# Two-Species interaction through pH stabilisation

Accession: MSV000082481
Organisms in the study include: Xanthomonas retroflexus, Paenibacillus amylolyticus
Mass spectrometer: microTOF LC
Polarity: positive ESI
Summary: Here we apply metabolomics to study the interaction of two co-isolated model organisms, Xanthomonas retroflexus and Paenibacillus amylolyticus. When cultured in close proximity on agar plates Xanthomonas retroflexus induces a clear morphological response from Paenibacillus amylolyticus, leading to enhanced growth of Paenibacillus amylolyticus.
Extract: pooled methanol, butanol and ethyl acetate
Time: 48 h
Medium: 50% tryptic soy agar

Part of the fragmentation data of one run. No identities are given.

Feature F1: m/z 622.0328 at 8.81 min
M/Z = 622.0307 540.0079 477.9926 393.9760 558.0215 331.9614 481.4247 413.9760 475.9970 455.9941 289.9533 269.9514 267.9513 415.9685 351.9756 541.0110
Abund = 999 193 71 60 58 51 47 45 34 32 29 25 24 23 22 21

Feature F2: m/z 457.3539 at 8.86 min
M/Z = 457.3525 144.0830 410.3688
Abund = 999 140 76

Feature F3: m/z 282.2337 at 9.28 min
M/Z = 282.2319 134.1161 211.1481 210.1423 135.1199 106.0859 224.1576 212.1521
Abund = 999 367 126 85 36 19 14 12

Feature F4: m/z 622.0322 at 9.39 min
M/Z = 622.0276 540.0060 477.9925 481.4239 393.9722 558.0148 475.9957 413.9798 415.9811 287.9555 289.9480 455.9850
Abund = 999 173 86 82 71 67 61 48 47 29 27 25

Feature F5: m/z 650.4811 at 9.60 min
M/Z = 509.4576 507.4416 510.4590 508.4445 254.2582 268.2762 285.2523 511.4680 299.2664 123.1355 211.2202 207.2246
Abund = 999 402 298 129 110 83 55 49 45 44 39 31

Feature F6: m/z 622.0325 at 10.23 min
M/Z = 622.0283 540.0038 477.9909 393.9741 455.9875 475.9948 558.0135 351.9667 329.9639 415.9722 290.9347 413.9816 331.9596
Abund = 999 225 74 60 55 53 44 38 36 35 35 33 29

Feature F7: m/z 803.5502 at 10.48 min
M/Z = 413.2705 414.2730 301.1515 415.2765
Abund = 999 216 139 37

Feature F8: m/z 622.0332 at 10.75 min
M/Z = 622.0294 540.0067 477.9894 558.0159 393.9728 413.9800 415.9706 457.9904
Abund = 999 186 88 63 63 59 54 36

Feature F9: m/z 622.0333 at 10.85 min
M/Z = 622.0283 540.0063 477.9873 475.9946 558.0160 415.9801 331.9656 289.9525 393.9793
Abund = 999 198 71 70 66 59 57 48 42

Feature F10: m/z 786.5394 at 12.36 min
M/Z = 124.1074 551.3265 495.2658 607.3909 552.3300 608.3926 496.2654 125.1051 663.4509 123.1103 439.2075 664.4581 609.3951 553.3330
Abund = 999 306 295 246 126 105 100 97 92 88 76 56 34 31

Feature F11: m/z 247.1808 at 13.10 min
M/Z = 124.1069 148.1039 165.1297 107.0815 125.1091 149.1098
Abund = 999 268 105 87 69 35

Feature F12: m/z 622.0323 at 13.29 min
M/Z = 622.0298 540.0079 477.9903 558.0173 475.9931 393.9774 413.9791 455.9897 415.9779 331.9596 351.9708 541.0067 287.9599 126.0108 269.9517 289.9545 311.9614 274.9408 290.9393 309.9619 288.9495 291.9471 329.9668 371.9736 411.9796 353.9624 457.9855 292.9316
Abund = 999 183 72 57 54 49 38 35 34 33 25 22 21 21 20 20 20 17 17 14 13 13 13 13 12 12 12 11

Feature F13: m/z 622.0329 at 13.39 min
M/Z = 622.0297 540.0076 558.0145 393.9752 477.9900 331.9641 455.9858 413.9803 289.9537 475.9957 541.0046 415.9746 269.9475 351.9669 247.9467 309.9595 291.9498 457.9773 329.9608 287.9555 274.9406 411.9837 126.0104 352.9498 353.9613 245.9448 290.9363 311.9586
Abund = 999 145 48 45 45 40 40 33 31 29 22 22 17 16 14 13 13 13 12 12 11 11 10 10 10 10 10 9

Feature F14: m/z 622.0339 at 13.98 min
M/Z = 622.0338 540.0119 477.9969 558.0237 476.0009 393.9783 331.9650 351.9711 455.9966 415.9788 413.9825 541.0084 289.9558 287.9618 290.9432 274.9498 269.9553 478.9875 353.9643 329.9756 247.9463 333.9568 349.9739 267.9536 457.9881 288.9443 229.9330 311.9618
Abund = 999 160 62 57 47 44 33 32 32 31 25 22 21 20 16 16 15 15 13 13 13 12 12 12 12 11 11 11
